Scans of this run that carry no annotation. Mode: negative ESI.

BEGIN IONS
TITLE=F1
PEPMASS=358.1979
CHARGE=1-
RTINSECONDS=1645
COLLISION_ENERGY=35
127.9523 49
129.9565 8
146.0725 5
209.1304 33
229.1189 100
314.2525 20
END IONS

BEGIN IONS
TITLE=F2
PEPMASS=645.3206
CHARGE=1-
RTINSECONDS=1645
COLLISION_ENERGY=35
601.3848 100
END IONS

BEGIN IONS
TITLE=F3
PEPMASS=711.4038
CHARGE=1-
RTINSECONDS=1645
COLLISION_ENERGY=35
242.2272 10
339.1560 6
467.3940 13
582.4183 100
667.5722 4
693.3976 17
END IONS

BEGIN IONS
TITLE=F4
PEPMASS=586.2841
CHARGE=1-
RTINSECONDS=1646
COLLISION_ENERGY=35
542.3392 100
568.3117 11
569.3679 4
END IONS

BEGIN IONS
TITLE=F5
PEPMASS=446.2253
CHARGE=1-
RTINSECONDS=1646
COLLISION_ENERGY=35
217.1914 8
285.1505 4
372.2338 18
401.3149 18
402.2804 35
416.2385 100
428.3686 9
END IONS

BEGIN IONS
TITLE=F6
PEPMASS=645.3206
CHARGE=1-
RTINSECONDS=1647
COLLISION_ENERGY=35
571.4172 4
601.3947 100
END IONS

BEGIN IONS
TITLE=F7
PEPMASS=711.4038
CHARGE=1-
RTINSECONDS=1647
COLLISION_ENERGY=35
242.2177 11
339.2974 7
467.3349 13
582.4621 100
693.4407 15
END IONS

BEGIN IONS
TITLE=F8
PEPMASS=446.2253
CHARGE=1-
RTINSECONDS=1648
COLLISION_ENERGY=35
217.0802 5
372.3383 19
401.4268 21
402.3519 36
416.2645 100
428.3389 10
END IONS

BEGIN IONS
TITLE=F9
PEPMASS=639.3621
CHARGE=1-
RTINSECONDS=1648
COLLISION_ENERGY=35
188.1418 9
232.0960 10
233.1080 7
240.2607 15
257.2582 7
261.2390 100
266.1477 6
354.3795 6
359.3312 17
377.2863 9
394.3661 11
398.3499 16
511.4351 6
541.4449 12
595.5411 21
603.5570 4
621.3973 8
622.3745 5
629.7744 5
END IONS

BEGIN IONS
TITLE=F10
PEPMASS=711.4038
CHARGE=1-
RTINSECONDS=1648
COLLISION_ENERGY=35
242.1679 13
339.1843 8
467.4149 10
468.3655 4
582.4638 100
583.4654 33
614.4276 4
693.4387 20
694.4315 7
END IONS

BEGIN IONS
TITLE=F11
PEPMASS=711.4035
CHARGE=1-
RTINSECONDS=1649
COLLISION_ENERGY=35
242.1290 11
339.2129 7
467.3388 12
582.4489 100
667.5605 5
693.4255 16
END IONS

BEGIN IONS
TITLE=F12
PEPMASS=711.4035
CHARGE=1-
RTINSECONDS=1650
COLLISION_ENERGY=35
242.1685 13
339.2533 7
467.3517 12
468.4152 4
582.4662 100
583.4375 30
693.4271 19
694.3976 8
END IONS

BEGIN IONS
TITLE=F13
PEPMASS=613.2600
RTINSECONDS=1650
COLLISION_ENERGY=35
195.1656 6
197.1282 8
198.0522 5
225.0767 27
237.2305 7
238.0399 15
245.1892 55
245.8594 9
255.1880 17
256.3218 27
259.1441 29
311.9548 8
356.2531 100
357.3152 5
369.1347 6
374.2119 5
385.0399 7
387.1215 5
395.3146 14
450.2811 9
454.4095 21
467.2281 9
484.3654 12
497.7830 21
498.7715 8
514.3629 6
522.2990 19
523.5166 10
546.8306 7
551.3230 6
569.3951 16
582.4030 11
594.3878 33
595.3442 33
604.4134 13
605.1182 7
END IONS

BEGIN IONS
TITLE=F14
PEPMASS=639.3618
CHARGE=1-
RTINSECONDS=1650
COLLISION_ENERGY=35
188.1164 10
232.1280 15
233.1412 10
240.1671 22
257.2039 7
261.1443 100
266.0841 8
359.3063 21
377.3131 8
394.4600 8
398.3824 20
474.5305 4
541.3655 12
559.6004 4
595.4084 19
621.3788 16
END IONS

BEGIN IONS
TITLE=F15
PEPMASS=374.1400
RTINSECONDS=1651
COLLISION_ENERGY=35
145.1134 9
210.0479 7
224.0889 27
225.0879 77
227.1165 4
242.0658 24
245.2254 22
338.1800 13
355.2236 100
356.2123 71
357.2361 11
END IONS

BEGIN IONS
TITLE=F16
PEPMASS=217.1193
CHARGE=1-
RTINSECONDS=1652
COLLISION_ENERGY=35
187.0819 100
END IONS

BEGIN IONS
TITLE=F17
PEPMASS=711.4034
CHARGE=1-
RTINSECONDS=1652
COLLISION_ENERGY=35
242.2355 10
339.2538 8
467.3963 10
468.3870 5
582.4442 100
583.4734 30
693.4344 17
694.4529 8
END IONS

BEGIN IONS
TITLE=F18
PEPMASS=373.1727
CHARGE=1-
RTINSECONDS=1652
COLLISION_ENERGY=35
145.1042 11
210.0881 9
224.1625 33
227.0623 4
241.2485 6
242.0861 22
337.1785 5
338.1910 6
355.2164 100
356.1902 67
END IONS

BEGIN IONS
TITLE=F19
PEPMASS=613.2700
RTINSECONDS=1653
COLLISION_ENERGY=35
197.0941 7
225.2586 23
238.2176 12
241.9924 6
245.1664 55
255.2110 19
256.1180 16
259.1837 21
264.2296 7
338.9212 10
356.2738 100
362.3884 7
374.2437 23
385.3317 23
394.2424 7
395.2741 31
406.3172 9
454.4464 9
466.3813 8
492.5181 6
497.6862 7
498.3164 27
502.4557 8
522.3982 9
547.3245 7
551.4249 9
564.2432 8
568.2619 7
569.4765 30
572.5103 5
590.4171 8
594.4086 40
595.3293 28
596.0819 7
603.7734 18
604.5703 9
END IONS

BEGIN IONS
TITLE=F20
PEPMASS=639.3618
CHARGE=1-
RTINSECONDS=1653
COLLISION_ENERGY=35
188.1420 15
232.1092 15
233.1856 7
240.2223 19
261.1622 100
262.1307 6
266.0864 7
279.3032 4
337.3280 4
359.2720 19
377.3506 7
393.6983 5
394.3574 13
395.3333 5
398.3002 16
511.5221 5
541.4254 14
595.4485 17
621.4459 11
622.3651 9
END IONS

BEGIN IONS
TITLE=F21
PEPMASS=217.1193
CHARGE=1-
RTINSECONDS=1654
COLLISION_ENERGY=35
187.0452 100
END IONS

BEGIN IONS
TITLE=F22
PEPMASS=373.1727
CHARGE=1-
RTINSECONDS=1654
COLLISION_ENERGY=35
145.0471 10
210.1010 11
224.0442 32
227.1737 7
242.1400 29
337.2061 6
338.2994 4
355.2295 100
356.2639 63
END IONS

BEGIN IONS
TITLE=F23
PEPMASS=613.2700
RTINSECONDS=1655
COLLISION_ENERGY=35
194.0645 16
197.1046 9
225.2023 26
237.0159 6
238.1825 24
241.0415 11
245.1761 80
255.1559 9
256.2215 49
259.0071 37
308.3229 27
312.1670 8
339.3543 18
356.2554 100
358.1744 9
362.3228 10
374.1090 23
384.8594 6
395.3757 10
406.2091 12
449.3278 15
450.1742 10
454.2030 13
466.3495 29
498.2948 10
547.3398 11
550.2412 7
552.2233 7
567.0696 16
568.4277 7
569.3026 14
572.5315 17
594.3517 69
595.3243 50
596.0526 11
604.5167 19
END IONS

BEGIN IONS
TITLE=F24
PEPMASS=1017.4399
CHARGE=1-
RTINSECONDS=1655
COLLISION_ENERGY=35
844.4902 6
888.4656 4
929.5084 18
973.4634 100
END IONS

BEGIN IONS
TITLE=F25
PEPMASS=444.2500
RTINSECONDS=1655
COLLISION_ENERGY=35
343.2433 9
400.2604 100
END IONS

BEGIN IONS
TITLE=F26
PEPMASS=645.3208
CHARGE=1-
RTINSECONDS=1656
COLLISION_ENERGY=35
601.3975 100
602.3497 29
END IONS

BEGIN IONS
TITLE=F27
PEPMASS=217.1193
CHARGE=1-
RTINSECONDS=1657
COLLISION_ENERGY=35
187.0547 100
END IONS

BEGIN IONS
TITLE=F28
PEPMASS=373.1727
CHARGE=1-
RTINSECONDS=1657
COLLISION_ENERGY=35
145.1136 10
209.9827 11
224.1154 32
227.1073 4
241.1634 5
242.0863 25
337.2497 6
338.2485 4
355.2082 100
356.2912 61
END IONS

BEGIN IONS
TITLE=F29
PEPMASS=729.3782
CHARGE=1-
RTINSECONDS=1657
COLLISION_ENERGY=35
336.2717 4
354.3068 14
451.2268 6
469.2923 27
680.4066 6
693.2921 4
711.3781 100
712.3680 4
END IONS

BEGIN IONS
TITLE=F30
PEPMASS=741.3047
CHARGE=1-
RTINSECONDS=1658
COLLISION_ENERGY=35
608.3159 7
679.3750 7
705.5090 5
706.3201 10
723.3388 100
END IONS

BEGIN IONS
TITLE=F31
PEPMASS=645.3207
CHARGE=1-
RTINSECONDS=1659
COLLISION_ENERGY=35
601.3754 100
602.3769 48
END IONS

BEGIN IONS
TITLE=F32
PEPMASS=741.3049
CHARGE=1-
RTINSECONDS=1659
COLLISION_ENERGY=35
594.3670 4
608.3813 6
679.3665 8
705.5043 5
706.3730 11
723.3218 100
END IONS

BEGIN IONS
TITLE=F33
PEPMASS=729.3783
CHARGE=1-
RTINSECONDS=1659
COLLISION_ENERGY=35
354.3036 17
451.3333 8
469.3126 34
680.5107 7
710.6157 14
711.4227 100
712.5028 6
END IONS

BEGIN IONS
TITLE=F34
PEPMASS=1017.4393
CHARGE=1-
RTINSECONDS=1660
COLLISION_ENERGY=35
844.4381 7
929.5060 16
973.5012 100
END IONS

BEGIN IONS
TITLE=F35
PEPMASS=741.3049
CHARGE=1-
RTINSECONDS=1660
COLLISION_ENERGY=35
609.3489 6
680.3676 8
706.3708 6
707.4206 9
723.3882 34
724.3542 100
END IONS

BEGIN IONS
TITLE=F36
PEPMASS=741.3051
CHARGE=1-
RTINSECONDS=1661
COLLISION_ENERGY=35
608.3596 7
679.3433 8
705.4550 5
706.4495 10
723.3406 100
END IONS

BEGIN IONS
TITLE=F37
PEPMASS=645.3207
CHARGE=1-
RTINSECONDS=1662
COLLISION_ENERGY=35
601.4695 100
602.4033 44
END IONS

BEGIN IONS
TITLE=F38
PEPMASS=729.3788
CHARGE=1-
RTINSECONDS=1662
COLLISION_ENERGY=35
354.2519 19
451.3563 9
469.3505 32
711.3247 100
712.4443 5
END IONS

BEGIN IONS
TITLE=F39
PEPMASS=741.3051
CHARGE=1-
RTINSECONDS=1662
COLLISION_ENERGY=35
609.3505 6
680.3945 6
706.4682 8
707.4175 10
723.3840 44
724.3655 100
END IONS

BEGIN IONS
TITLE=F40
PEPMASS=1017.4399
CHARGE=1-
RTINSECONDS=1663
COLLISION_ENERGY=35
844.5122 8
888.5707 5
929.4612 16
955.4440 5
973.4470 100
END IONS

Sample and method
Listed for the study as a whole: food metagenome, blank sample
Instrument: LTQ-FT (Thermo Fisher Scientific)
Sample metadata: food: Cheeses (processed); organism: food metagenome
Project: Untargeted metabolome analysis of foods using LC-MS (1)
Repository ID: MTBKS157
